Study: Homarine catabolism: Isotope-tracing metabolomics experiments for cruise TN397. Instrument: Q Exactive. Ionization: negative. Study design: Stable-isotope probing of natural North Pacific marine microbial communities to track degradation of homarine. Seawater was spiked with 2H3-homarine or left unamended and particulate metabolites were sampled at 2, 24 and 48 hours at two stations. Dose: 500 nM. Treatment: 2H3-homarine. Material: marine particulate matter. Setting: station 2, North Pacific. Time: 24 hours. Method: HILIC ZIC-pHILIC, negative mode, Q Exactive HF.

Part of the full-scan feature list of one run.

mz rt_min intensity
174.0666 11.44 6.5e4
92.0324 11.44 6.1e4
132.9833 11.44 6.0e4
200.0938 11.44 6.0e4
158.0464 11.44 5.9e4
123.0190 11.44 5.7e4
185.0828 11.44 5.0e4
142.0402 11.44 4.5e4
174.0778 11.44 4.3e4
283.6373 11.44 4.0e4
201.0778 11.44 3.9e4
71.0127 11.46 4.3e5
86.0236 11.46 3.0e5
243.0987 11.46 2.5e5
161.0449 11.46 1.7e5
69.0082 11.46 1.2e5
108.0386 11.46 6.0e4
113.0234 11.46 4.9e4
98.0348 11.47 5.6e4
160.0618 11.47 5.6e4
205.0715 11.47 4.7e4
99.0076 11.47 4.2e4
105.0447 11.49 4.5e5
123.0554 11.49 2.7e5
175.0618 11.49 1.7e5
173.0826 11.49 1.1e5
146.0352 11.49 8.4e4
120.0193 11.49 6.5e4
191.0933 11.49 5.0e4
94.0035 11.49 4.4e4
165.0400 11.49 4.0e4
226.9286 11.49 3.9e4
226.0486 11.52 5.4e4
197.0216 11.55 2.0e5
278.0007 11.55 1.0e5
388.0142 11.55 5.9e4
256.0956 11.56 2.2e5
164.0710 11.56 1.2e5
116.0343 11.56 4.6e4
292.0724 11.58 1.4e5
147.0290 11.59 1.7e5
188.0559 11.61 3.2e5
78.9579 11.61 1.2e5
242.0800 11.61 1.1e5
76.0028 11.61 8.9e4
169.0976 11.61 7.3e4
203.0558 11.61 4.0e4
151.0393 11.61 4.0e4
257.9393 11.62 5.3e4
288.9091 11.64 8.7e4
403.1488 11.64 6.1e4
158.0075 11.65 3.5e5
173.9569 11.65 2.9e5
96.9837 11.65 2.2e5
286.9122 11.65 1.4e5
130.9564 11.65 1.0e5
235.9535 11.65 9.7e4
156.9432 11.65 6.4e4
210.9314 11.67 3.8e5
232.9245 11.67 2.6e5
346.0561 11.67 2.5e5
174.9542 11.67 1.9e5
310.9025 11.67 1.3e5
134.9597 11.67 1.2e5
61.0270 11.67 1.2e5
77.9684 11.67 8.3e4
155.9462 11.67 6.0e4
152.9704 11.67 5.7e4
292.8918 11.69 6.3e4
98.9729 11.69 6.0e4
61.0368 11.70 8.2e4
93.0003 11.70 4.6e4
320.0113 11.72 4.7e5
61.1154 11.72 2.7e5
99.0189 11.72 2.7e5
84.0079 11.72 1.9e5
194.9054 11.72 1.6e5
209.9338 11.72 1.1e5
161.0825 11.72 6.7e4
82.9598 11.72 6.0e4
226.9256 11.72 5.3e4
171.1384 11.72 4.7e4
181.0137 11.73 1.4e5
103.0583 11.73 1.2e5
84.0273 11.73 7.0e4
78.9657 11.75 9.7e4
133.0591 11.75 8.2e4
110.0430 11.75 6.5e4
157.0113 11.75 6.4e4
129.0184 11.76 7.0e4
66.0085 11.78 3.1e5
138.0664 11.78 1.6e5
237.1243 11.78 1.1e5
116.0244 11.78 1.1e5
397.9888 11.78 8.4e4
95.0276 11.78 8.1e4
170.9963 11.78 7.5e4
212.2351 11.78 6.4e4
123.0189 11.78 6.1e4
216.0889 11.78 5.6e4
337.0510 11.78 5.2e4
162.0778 11.78 5.1e4
249.1776 11.78 4.6e4
76.9868 11.79 3.6e5
168.0271 11.79 2.3e5
315.0689 11.79 1.7e5
315.0813 11.79 1.2e5
200.0563 11.79 8.4e4
211.9120 11.79 6.4e4
201.0777 11.79 5.8e4
208.0825 11.79 5.8e4
283.2645 11.81 1.4e5
94.9307 11.81 9.9e4
80.0106 11.82 4.5e4
202.0031 11.84 7.0e4
107.0370 11.84 6.0e4
147.0512 11.85 6.0e4
202.0730 11.85 5.7e4
186.0253 11.87 2.2e5
67.0289 11.87 1.6e5
76.0028 11.87 1.6e5
84.0192 11.87 1.2e5
147.0422 11.87 8.0e4
98.0348 11.87 7.3e4
137.0459 11.87 7.0e4
99.0077 11.87 4.2e4
194.9964 11.88 1.5e5
61.9981 11.88 1.1e5
104.0243 11.88 7.8e4
248.7665 11.88 4.3e4
87.0188 11.90 9.8e4
166.0615 11.91 5.2e4
61.0359 11.93 1.3e5
272.0543 11.93 1.2e5
217.0828 11.93 1.2e5
214.0807 11.93 1.0e5
184.0623 11.93 5.7e4
135.9700 11.93 5.5e4
215.0095 11.93 3.9e4
200.0937 12.00 6.4e4
191.0933 12.00 5.3e4
169.0975 12.00 3.9e4
76.9868 12.02 3.9e5
122.0349 12.02 2.4e5
115.0502 12.02 4.6e4
112.0393 12.03 6.1e4
73.0157 12.05 7.2e4
339.0246 12.05 4.9e4
286.9121 12.06 7.3e4
99.0440 12.08 4.5e4
98.0348 12.08 4.4e4
61.0175 12.10 2.7e5
116.9275 12.10 1.6e5
61.0271 12.10 1.1e5
310.9023 12.10 6.4e4
216.0889 12.10 5.2e4
80.0106 12.10 4.8e4
94.9626 12.10 4.6e4
116.0343 12.11 4.4e4
61.0018 12.13 2.8e5
173.9568 12.13 1.9e5
94.9306 12.13 6.2e4
160.0607 12.16 4.0e5
341.1091 12.16 3.6e5
377.0861 12.17 7.6e4
107.0369 12.17 7.3e4
257.9392 12.17 4.7e4
144.9745 12.17 4.2e4
174.0402 12.19 9.0e4
154.9465 12.20 4.9e5
92.0495 12.20 1.3e5
174.0877 12.20 1.2e5
232.9245 12.23 1.5e5
131.0816 12.23 1.3e5
172.0096 12.23 9.9e4
88.0393 12.25 3.9e5
165.0775 12.25 6.6e4
154.0114 12.25 6.6e4
113.0233 12.25 6.3e4
122.0349 12.27 2.7e5
76.9868 12.27 2.5e5
100.9845 12.27 1.3e5
225.0889 12.27 5.6e4
115.0291 12.27 3.8e4
244.0591 12.28 1.0e5
209.9338 12.28 4.6e4
115.0502 12.28 4.6e4
98.0348 12.30 9.5e4
273.0385 12.30 8.9e4
182.0581 12.30 8.5e4
137.0459 12.30 6.9e4
61.0431 12.30 5.9e4
204.0886 12.30 4.4e4
123.0554 12.31 3.1e5
150.0665 12.31 3.0e5
130.0401 12.31 2.9e5
107.0433 12.31 2.8e5
122.0349 12.31 2.7e5
65.9974 12.31 1.7e5
114.0186 12.31 1.4e5
202.0731 12.31 9.3e4
159.0292 12.31 7.9e4
78.9579 12.31 7.8e4
166.0285 12.31 7.6e4
149.0542 12.31 3.8e4
98.0236 12.33 2.0e5
174.9541 12.33 1.2e5
146.0351 12.33 8.9e4
61.0089 12.33 6.8e4
146.0544 12.33 6.3e4
84.0272 12.33 5.7e4
61.0269 12.34 8.7e4
61.0018 12.36 2.2e5
112.0393 12.36 6.6e4
148.0508 12.37 5.0e5
134.0351 12.37 4.9e5
90.0087 12.37 3.5e5
95.0240 12.37 3.2e5
171.0670 12.37 3.1e5
157.0512 12.37 3.0e5
96.9590 12.37 2.9e5
124.0506 12.37 2.9e5
147.0667 12.37 2.8e5
108.0192 12.37 2.4e5
175.0619 12.37 2.2e5
162.0666 12.37 2.1e5
111.0189 12.37 1.8e5
119.0240 12.37 1.7e5
125.0346 12.37 1.5e5
135.0667 12.37 1.5e5
144.0558 12.37 1.5e5
137.0347 12.37 1.4e5
108.0556 12.37 1.4e5
173.0825 12.37 1.3e5
89.0133 12.37 1.2e5
133.0397 12.37 1.2e5
187.0620 12.37 1.1e5
123.0189 12.37 1.1e5
152.0457 12.37 1.0e5
166.0615 12.37 1.0e5
150.0300 12.37 1.0e5
138.0300 12.37 9.9e4
140.0456 12.37 9.7e4
110.0236 12.37 9.4e4
162.0777 12.37 9.1e4
191.0566 12.37 9.0e4
158.0464 12.37 8.6e4
135.0297 12.37 8.3e4
173.0460 12.37 8.3e4
126.0299 12.37 8.2e4
174.0778 12.37 8.0e4
164.0458 12.37 7.9e4
145.0689 12.37 6.4e4
178.0616 12.37 6.0e4
216.0889 12.37 5.8e4
156.0559 12.37 5.3e4
200.0937 12.37 5.1e4
205.0727 12.37 5.1e4
115.0058 12.37 4.1e4
199.0736 12.37 4.1e4
165.0404 12.37 3.8e4
98.9729 12.39 5.9e4
152.9703 12.41 8.6e4
205.1594 12.41 7.3e4
94.0035 12.42 5.9e4
174.0666 12.42 5.3e4
61.0174 12.44 4.0e5
155.9462 12.44 7.2e4
211.9119 12.45 4.3e4
94.9306 12.45 4.1e4
138.0663 12.47 1.4e5
135.9700 12.47 5.9e4
194.9394 12.47 4.5e4
164.0822 12.48 6.1e4
212.9376 12.48 5.2e4
79.0290 12.48 4.5e4
215.0095 12.48 4.3e4
201.0778 12.50 5.6e4
134.9596 12.52 1.4e5
100.0393 12.52 1.0e5
72.0079 12.52 8.1e4
80.0106 12.52 5.6e4
116.0343 12.52 5.4e4
151.0392 12.52 5.2e4
95.0603 12.52 5.0e4
167.0569 12.52 4.5e4
132.9833 12.53 1.5e5
306.0502 12.56 1.2e5
61.0041 12.56 8.7e4
134.9810 12.56 4.6e4
158.0465 12.59 6.2e4
148.0620 12.59 5.7e4
142.0401 12.59 4.1e4
110.0349 12.61 3.0e5
96.0556 12.61 1.4e5
177.0776 12.61 1.3e5
129.0184 12.61 1.1e5
61.0269 12.61 9.6e4
119.0604 12.61 6.6e4
117.0910 12.61 6.4e4
216.0890 12.61 5.9e4
203.0933 12.61 5.1e4
191.0933 12.61 4.9e4
158.0716 12.61 3.9e4
337.9060 12.61 3.8e4
116.0343 12.63 5.0e4
245.1145 12.63 4.1e4
84.0080 12.64 1.8e5
174.0778 12.64 5.0e4
61.9981 12.66 1.2e5
146.0544 12.66 5.1e4
225.0891 12.66 5.1e4
214.0786 12.71 5.4e4
115.0502 12.71 3.8e4
171.0057 12.72 4.2e5
99.0076 12.72 6.6e4
231.0986 12.72 5.7e4
193.0715 12.75 1.0e5
85.0396 12.75 6.0e4
148.0324 12.75 4.6e4
61.0368 12.77 8.5e4
184.0623 12.77 6.9e4
183.0670 12.77 5.8e4
156.0559 12.77 5.5e4
134.0462 12.77 5.3e4
112.0142 12.77 5.3e4
68.0242 12.77 4.8e4
95.0603 12.77 4.6e4
93.0195 12.77 4.2e4
167.9965 12.78 1.7e5
198.0530 12.78 5.8e4
143.0705 12.80 4.4e4
185.0827 12.83 6.4e4
101.0233 12.85 3.2e5
275.1252 12.85 1.2e5
606.0754 12.85 6.9e4
157.0114 12.85 5.0e4
61.0174 12.86 4.1e5
323.0288 12.86 1.5e5
61.2216 12.88 4.5e4
199.1699 12.90 4.0e4
337.9065 12.90 4.0e4
82.9598 12.91 6.5e4
116.9275 12.93 1.6e5
139.0504 12.96 7.9e4
133.0591 12.96 7.4e4
216.0888 12.96 6.6e4
210.0784 12.96 6.2e4
225.0890 12.96 5.6e4
151.0392 12.96 4.9e4
98.9729 12.96 4.1e4
177.0399 12.97 4.0e5
341.1092 12.97 7.6e4
146.0544 12.99 4.8e4
154.0614 12.99 3.8e4
122.0349 13.00 2.8e5
162.0778 13.00 4.7e4
110.0430 13.02 8.1e4
121.0509 13.03 3.5e5
186.0780 13.03 1.6e5
159.0293 13.03 1.0e5
107.0370 13.03 5.4e4
115.0057 13.03 4.6e4
158.0464 13.03 4.6e4
132.0194 13.03 4.1e4
176.0572 13.03 4.0e4
151.0504 13.03 3.8e4
61.0174 13.05 4.7e5
61.0269 13.05 8.1e4
174.0666 13.05 6.0e4
115.0138 13.05 5.0e4
94.0399 13.05 4.1e4
214.0813 13.07 8.7e4
415.1462 13.07 8.2e4
122.0348 13.13 2.3e5
158.0716 13.13 4.5e4
193.0719 13.13 3.9e4
75.9934 13.14 1.8e5
98.9729 13.14 4.1e4
92.9588 13.16 6.3e4
144.9745 13.16 3.9e4
152.9703 13.16 3.8e4
61.0018 13.17 2.5e5
333.0597 13.17 7.7e4
122.0348 13.19 2.2e5
104.0243 13.19 7.2e4
228.0697 13.20 5.0e4
174.0778 13.20 4.7e4
116.9275 13.24 1.5e5
113.0233 13.24 6.7e4
181.0137 13.24 4.1e4
180.9575 13.25 5.7e4
199.1700 13.25 3.9e4
151.0505 13.27 4.2e4
99.0076 13.28 4.1e4
346.0562 13.30 5.6e4
76.0028 13.32 1.0e5
120.0192 13.32 8.8e4
176.0822 13.32 5.0e4
156.0559 13.32 4.7e4
